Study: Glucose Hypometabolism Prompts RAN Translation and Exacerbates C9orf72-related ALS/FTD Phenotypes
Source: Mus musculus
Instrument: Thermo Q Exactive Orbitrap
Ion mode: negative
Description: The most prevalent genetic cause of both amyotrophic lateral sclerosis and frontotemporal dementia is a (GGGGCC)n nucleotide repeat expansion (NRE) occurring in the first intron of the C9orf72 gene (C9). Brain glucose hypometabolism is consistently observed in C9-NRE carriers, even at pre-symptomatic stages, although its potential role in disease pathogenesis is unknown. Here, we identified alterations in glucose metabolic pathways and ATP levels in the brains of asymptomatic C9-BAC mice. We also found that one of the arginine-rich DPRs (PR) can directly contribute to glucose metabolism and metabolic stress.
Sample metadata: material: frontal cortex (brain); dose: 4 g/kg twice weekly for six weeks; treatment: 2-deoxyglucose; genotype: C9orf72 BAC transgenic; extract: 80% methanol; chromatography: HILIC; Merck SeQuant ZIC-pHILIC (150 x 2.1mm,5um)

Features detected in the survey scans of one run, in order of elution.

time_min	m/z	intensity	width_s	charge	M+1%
7.70	143.050	4.8e4	10	-	-
7.70	209.012	4.3e4	15	-	-
7.70	382.115	4.0e4	10	-	-
7.70	119.031	3.5e4	32	-	-
7.70	394.132	2.7e4	11	-	-
7.72	377.106	1.9e5	17	1	15
7.72	267.089	1.5e5	14	1	19
7.72	489.191	1.1e5	19	-	-
7.72	393.101	1.1e5	16	-	-
7.72	405.122	3.0e4	13	-	-
7.72	227.202	2.6e4	33	-	-
7.74	364.159	3.6e5	8	1	12
7.74	294.993	1.9e5	13	-	-
7.74	225.060	1.0e5	22	-	-
7.74	127.004	7.5e4	34	-	-
7.74	695.266	6.1e4	20	-	-
7.74	172.025	3.3e4	61	-	-
7.74	165.040	3.3e4	56	-	-
7.74	474.199	3.1e4	13	-	-
7.74	323.015	2.8e4	8	-	-
7.74	441.223	2.6e4	16	-	-
7.76	225.008	1.2e5	12	-	-
7.76	153.031	8.7e4	14	-	-
7.76	287.122	8.3e4	14	-	-
7.76	94.030	5.8e4	43	-	-
7.76	203.013	5.8e4	14	-	-
7.76	293.997	5.1e4	12	-	-
7.76	470.182	4.4e4	11	-	-
7.76	143.012	4.3e4	11	-	-
7.76	203.103	4.2e4	10	-	-
7.76	85.004	4.2e4	16	-	-
7.76	899.362	3.8e4	8	-	-
7.76	163.025	3.8e4	20	-	-
7.76	99.045	3.1e4	36	-	-
7.76	143.066	2.9e4	7	-	-
7.76	96.987	2.6e4	31	-	-
7.78	345.114	3.6e5	20	1	10
7.78	249.095	2.4e5	11	-	-
7.78	114.031	2.3e5	12	-	-
7.78	144.054	1.9e5	13	-	-
